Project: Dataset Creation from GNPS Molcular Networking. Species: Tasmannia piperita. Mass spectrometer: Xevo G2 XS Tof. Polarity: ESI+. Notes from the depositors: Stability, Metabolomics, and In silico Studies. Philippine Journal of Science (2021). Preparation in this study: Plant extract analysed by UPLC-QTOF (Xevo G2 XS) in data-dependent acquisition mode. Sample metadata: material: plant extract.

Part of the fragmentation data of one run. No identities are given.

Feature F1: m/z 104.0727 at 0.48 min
56.047 ... 5
57.045 ... 7
58.062 ... 100
60.077 ... 10
61.081 ... 6
63.921 ... 7
66.931 ... 9
67.035 ... 88
71.072 ... 6
74.092 ... 6
77.036 ... 24
78.030 ... 6
79.040 ... 5
80.047 ... 6
88.073 ... 14
92.043 ... 19
96.037 ... 9
102.030 ... 9

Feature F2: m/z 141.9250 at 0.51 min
55.927 ... 6
56.942 ... 5
57.928 ... 7
59.922 ... 16
60.983 ... 100
62.979 ... 64
67.932 ... 9
68.936 ... 2
69.930 ... 3
72.935 ... 21
77.034 ... 5
82.934 ... 9
84.958 ... 14
86.052 ... 2
95.053 ... 3
97.967 ... 3
98.954 ... 7
100.948 ... 4

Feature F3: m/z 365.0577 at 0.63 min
85.028 ... 3
99.001 ... 5
102.996 ... 9
113.938 ... 5
114.995 ... 8
126.952 ... 3
129.009 ... 3
145.009 ... 6
157.007 ... 11
159.018 ... 3
169.010 ... 8
171.029 ... 3
181.004 ... 4
183.021 ... 3
185.039 ... 12
199.017 ... 3
203.052 ... 100
204.062 ... 6

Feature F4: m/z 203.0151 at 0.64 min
55.932 ... 33
56.960 ... 28
68.963 ... 40
72.935 ... 32
77.037 ... 34
81.031 ... 23
82.995 ... 28
91.053 ... 26
94.060 ... 31
94.993 ... 73
97.028 ... 37
98.974 ... 100
110.972 ... 35
115.059 ... 21
130.066 ... 26
140.044 ... 19
175.026 ... 28
201.074 ... 29

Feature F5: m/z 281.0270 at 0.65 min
69.032 ... 9
72.933 ... 10
81.031 ... 6
82.995 ... 10
85.026 ... 12
86.948 ... 15
94.997 ... 11
97.026 ... 11
98.974 ... 100
101.006 ... 8
110.972 ... 57
113.940 ... 6
114.947 ... 27
126.949 ... 19
143.018 ... 7
155.016 ... 8
158.997 ... 8
174.053 ... 7

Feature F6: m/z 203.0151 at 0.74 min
56.962 ... 20
68.959 ... 35
71.010 ... 18
72.931 ... 38
77.036 ... 25
78.998 ... 17
81.029 ... 28
82.993 ... 28
92.939 ... 16
94.991 ... 27
97.965 ... 17
98.974 ... 100
100.930 ... 21
102.992 ... 18
104.969 ... 23
106.957 ... 26
110.972 ... 36
114.995 ... 30

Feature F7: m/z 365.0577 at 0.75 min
98.974 ... 12
102.996 ... 11
114.993 ... 8
145.009 ... 9
156.886 ... 10
157.007 ... 18
159.020 ... 12
169.007 ... 11
171.027 ... 8
183.027 ... 9
185.042 ... 18
187.020 ... 11
194.999 ... 8
202.912 ... 7
203.052 ... 100
204.050 ... 9
207.952 ... 8
235.021 ... 8

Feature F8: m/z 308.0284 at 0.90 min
65.035 ... 28
67.050 ... 30
74.995 ... 37
83.047 ... 100
84.001 ... 48
93.031 ... 30
95.045 ... 26
98.974 ... 26
104.999 ... 23
111.043 ... 55
120.995 ... 27
123.011 ... 55
124.988 ... 73
132.995 ... 24
148.990 ... 55
151.005 ... 29
152.985 ... 41
167.003 ... 68

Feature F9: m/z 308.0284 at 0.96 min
65.035 ... 38
67.050 ... 30
74.997 ... 31
83.047 ... 97
84.001 ... 51
93.031 ... 39
95.047 ... 39
98.970 ... 27
104.999 ... 27
107.006 ... 27
111.041 ... 71
120.995 ... 33
123.011 ... 65
124.991 ... 95
148.990 ... 63
151.005 ... 42
152.985 ... 57
167.003 ... 100

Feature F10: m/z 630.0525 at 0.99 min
199.976 ... 29
201.992 ... 36
211.975 ... 9
227.970 ... 15
245.982 ... 22
253.988 ... 23
263.993 ... 29
271.998 ... 10
290.011 ... 10
306.002 ... 55
307.009 ... 11
318.003 ... 48
333.025 ... 14
335.007 ... 11
348.051 ... 29
364.009 ... 100
365.009 ... 14
394.056 ... 21

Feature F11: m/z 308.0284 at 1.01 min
56.962 ... 28
65.035 ... 34
74.995 ... 31
83.046 ... 100
84.001 ... 71
93.031 ... 39
95.047 ... 43
98.000 ... 31
107.004 ... 30
111.041 ... 83
120.995 ... 29
123.011 ... 66
124.988 ... 98
132.995 ... 31
148.990 ... 54
151.007 ... 54
152.987 ... 43
167.000 ... 80

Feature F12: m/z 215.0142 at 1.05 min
56.959 ... 40
72.936 ... 87
77.037 ... 100
79.053 ... 38
81.029 ... 43
82.978 ... 96
84.956 ... 34
90.905 ... 75
94.995 ... 36
96.939 ... 88
97.967 ... 52
100.932 ... 67
106.955 ... 45
110.015 ... 33
120.950 ... 42
122.952 ... 32
131.069 ... 42
150.960 ... 85
